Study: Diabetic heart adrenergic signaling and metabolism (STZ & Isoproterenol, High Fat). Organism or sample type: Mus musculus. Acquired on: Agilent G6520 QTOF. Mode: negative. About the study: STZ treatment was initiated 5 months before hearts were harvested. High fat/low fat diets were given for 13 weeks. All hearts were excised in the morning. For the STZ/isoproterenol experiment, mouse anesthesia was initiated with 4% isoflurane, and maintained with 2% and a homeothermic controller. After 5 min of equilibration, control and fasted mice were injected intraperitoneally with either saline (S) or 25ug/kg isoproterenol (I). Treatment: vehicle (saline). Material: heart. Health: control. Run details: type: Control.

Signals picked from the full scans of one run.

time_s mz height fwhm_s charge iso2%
641 114.016 2.1e4 15 - -
641 922.582 7.3e3 14 1 22
646 122.959 6.7e3 64 - -
650 189.029 1.3e4 7 - -
651 965.966 6.0e3 11 1 -
658 218.091 2.7e5 11 1 2
658 322.062 1.6e4 12 1 -
658 438.151 6.6e3 11 1 -
658 276.048 5.4e3 11 - -
658 254.067 5.3e3 13 1 40
658 452.157 5.1e3 11 - -
658 88.034 4.9e3 11 - -
659 146.073 1.5e4 11 1 -
659 445.180 7.5e3 9 1 -
665 309.097 1.9e4 10 1 9
670 128.027 6.5e4 9 1 1
670 150.008 6.3e3 11 - -
675 773.502 4.6e3 64 - -
684 788.493 1.7e4 252 - -
684 131.074 5.5e3 29 - -
687 173.094 1.7e4 27 1 -
687 103.033 5.0e3 12 - -
690 217.071 1.2e4 11 - -
694 147.057 6.0e3 11 1 -
709 225.087 1.3e4 17 1 -
709 172.996 5.0e3 13 1 -
710 151.017 1.8e5 15 1 1
710 108.013 9.8e3 15 1 -
730 279.039 8.8e3 7 1 -
731 135.021 6.3e4 10 1 2
742 245.030 1.4e4 9 1 10
748 145.088 1.5e4 29 - -
750 286.045 2.0e4 9 1 9
750 166.007 6.4e3 9 1 6
750 179.045 4.6e3 10 - -
761 225.086 4.6e3 25 1 -
771 220.874 9.6e3 106 - -
775 59.009 8.0e3 114 1 -
776 154.909 5.1e3 78 - -
778 236.848 1.1e4 89 - -
797 324.077 6.3e3 11 1 7
824 167.010 1.8e4 10 1 -
834 169.975 3.4e4 10 1 7
834 378.919 5.9e3 6 - -
835 154.002 1.5e4 10 1 -
835 362.945 6.8e3 7 1 18
835 324.989 4.9e3 7 1 11
836 132.021 2.5e5 10 1 1
836 303.007 2.8e4 7 1 11
836 114.995 1.7e4 9 1 -
836 287.034 1.3e4 7 - -
836 340.963 6.7e3 9 - -
836 114.011 6.6e3 10 - -
836 88.034 5.0e3 10 - -
836 71.008 4.9e3 9 - -
839 317.023 3.3e4 8 1 10
839 301.049 1.4e4 8 1 -
839 354.978 1.1e4 6 1 17
839 339.004 8.7e3 8 1 -
839 376.958 7.5e3 8 1 -
842 129.026 6.2e3 10 1 -
843 146.036 5.8e5 10 1 1
843 128.026 7.7e4 10 - -
843 102.048 6.7e4 10 1 1
843 331.038 6.4e4 8 1 9
843 315.065 2.7e4 9 1 -
843 368.993 2.5e4 9 1 17
843 353.019 1.9e4 9 1 -
843 375.001 5.9e3 10 - -
844 183.990 5.1e4 13 1 9
844 390.974 1.6e4 9 1 -
844 406.948 1.3e4 9 1 26
844 203.992 4.6e3 12 - -
845 168.017 2.5e4 13 - -
847 241.948 4.8e3 15 1 38
848 257.919 5.0e3 14 - -
855 236.847 6.2e3 11 - -
856 236.848 5.5e3 40 - -
863 428.007 7.7e3 9 1 -
863 487.079 5.1e3 9 1 -
864 540.032 5.8e3 12 1 -
869 220.875 6.2e3 66 - -
872 138.932 5.1e3 120 - -
894 245.073 4.7e3 13 - -
903 239.021 5.6e3 11 1 -
920 289.101 5.6e3 10 - -
922 445.033 1.7e4 11 1 4
938 168.032 6.3e3 18 - -
939 306.061 3.5e4 33 1 8
974 140.002 8.2e3 15 - -
1083 154.937 5.7e3 240 - -
1089 425.062 1.0e4 14 - -
1091 252.041 6.3e3 10 - -
1099 232.911 2.0e4 122 - -
1099 318.061 1.5e4 21 1 8
1106 208.922 5.0e3 140 - -
1107 286.897 7.1e3 124 1 53
1111 224.011 4.2e4 9 1 7
1112 123.999 1.5e4 9 - -
1121 613.114 4.8e3 10 1 7
1122 203.046 5.6e3 9 - -
1124 174.030 5.3e4 8 1 2
1124 130.042 1.3e4 8 1 -
1127 606.049 2.0e4 9 1 7
1130 399.081 5.4e4 9 1 7
1131 82.060 6.8e3 7 - -
1132 147.020 1.9e4 7 1 -
1132 129.010 7.6e3 6 - -
1136 187.085 7.8e3 8 1 -
1139 133.005 1.3e5 12 1 -
1139 137.018 1.9e4 12 - -
1139 236.974 1.2e4 15 1 -
1139 274.010 5.5e3 7 - -
1140 114.995 4.7e4 12 1 -
1140 275.007 2.1e4 8 1 4
1140 135.020 1.2e4 13 1 -
1140 71.008 1.0e4 12 - -
1140 314.949 7.4e3 15 1 10
1140 279.020 5.5e3 7 - -
1141 119.017 8.1e3 7 - -
1148 582.037 5.8e3 10 1 8
1149 560.056 4.3e4 10 1 5
1153 231.012 5.6e3 9 - -
1155 228.999 9.1e4 17 1 -
1155 96.962 2.6e4 9 - -
1155 459.010 1.8e4 7 1 7
1155 138.970 1.5e4 9 - -
1155 384.948 1.3e4 9 1 14
1155 270.953 7.4e3 10 1 -
1155 306.974 6.3e3 9 - -
1157 401.007 5.8e3 8 1 -
1158 300.034 5.9e3 10 1 -
1159 170.995 2.7e4 9 1 -
1160 326.946 5.5e3 9 1 18
1162 265.028 1.6e4 9 - -
1163 784.118 2.9e4 12 1 9
1163 357.072 2.2e4 25 1 8
1164 259.008 1.1e4 21 1 -
1164 289.018 8.1e3 10 - -
1165 210.988 6.1e3 10 - -
1170 382.082 5.5e4 10 1 4
1174 709.083 5.9e3 7 1 21
1174 322.029 5.1e3 8 - -
1176 304.046 6.8e3 11 - -
1177 323.013 3.1e4 9 1 5
1177 305.053 1.3e4 12 2 -
1177 649.072 9.8e3 12 - -
1178 611.119 1.8e5 12 1 14
1178 306.059 1.1e4 15 1 -
1179 633.100 2.2e4 12 1 15
1181 288.933 8.0e3 8 1 -
1186 286.897 7.1e3 12 - -
1186 154.937 6.1e3 28 - -
1187 232.911 2.0e4 13 - -
1187 208.922 4.5e3 17 1 48
1196 368.020 1.7e4 12 1 5
1197 361.057 2.4e4 13 - -
1197 403.995 8.8e3 12 1 93
1197 708.108 5.1e3 10 1 -
1198 346.039 4.4e5 13 1 2
1198 715.072 8.7e3 10 1 -
1198 383.993 6.8e3 13 - -
1198 134.038 6.3e3 13 1 -
1199 693.090 3.8e4 10 1 7
1199 501.987 1.6e4 11 1 -
1199 579.965 4.9e3 11 1 28
1200 424.013 1.5e4 11 1 -
1202 558.040 1.2e4 61 1 8
1203 444.011 3.2e4 7 1 -
1203 465.993 9.1e3 7 1 -
1203 503.976 5.6e3 7 1 -
1205 112.929 3.0e4 8 - -
1210 216.915 1.4e4 31 - -
1210 176.925 9.9e3 31 - -
1213 334.861 6.0e3 27 - -
1215 198.906 9.0e3 33 - -
1216 194.933 4.6e3 20 - -
1217 254.899 9.1e3 37 1 -
1219 174.936 1.2e4 50 - -
1219 296.856 7.3e3 40 - -
1220 236.889 1.6e4 38 - -
1226 314.871 9.2e3 40 - -
1243 234.900 1.6e4 35 - -
1245 312.875 1.0e4 28 - -
1245 294.866 6.4e3 28 - -
1245 252.910 5.6e3 41 - -
1248 228.999 5.4e3 94 1 -
1266 208.922 4.8e3 24 1 48
1268 232.912 2.5e4 24 - -
1271 286.897 8.3e3 24 - -
1277 362.034 4.7e4 8 1 3
1277 272.869 1.5e4 9 - -
1278 194.894 2.9e4 9 - -
1278 134.886 8.4e3 9 - -
1278 176.884 6.7e3 9 - -
1278 195.894 5.0e3 9 - -
1279 710.069 7.9e3 9 1 10
1284 135.022 8.5e3 26 - -
1284 562.938 5.2e3 18 - -
1285 348.026 7.7e4 27 - -
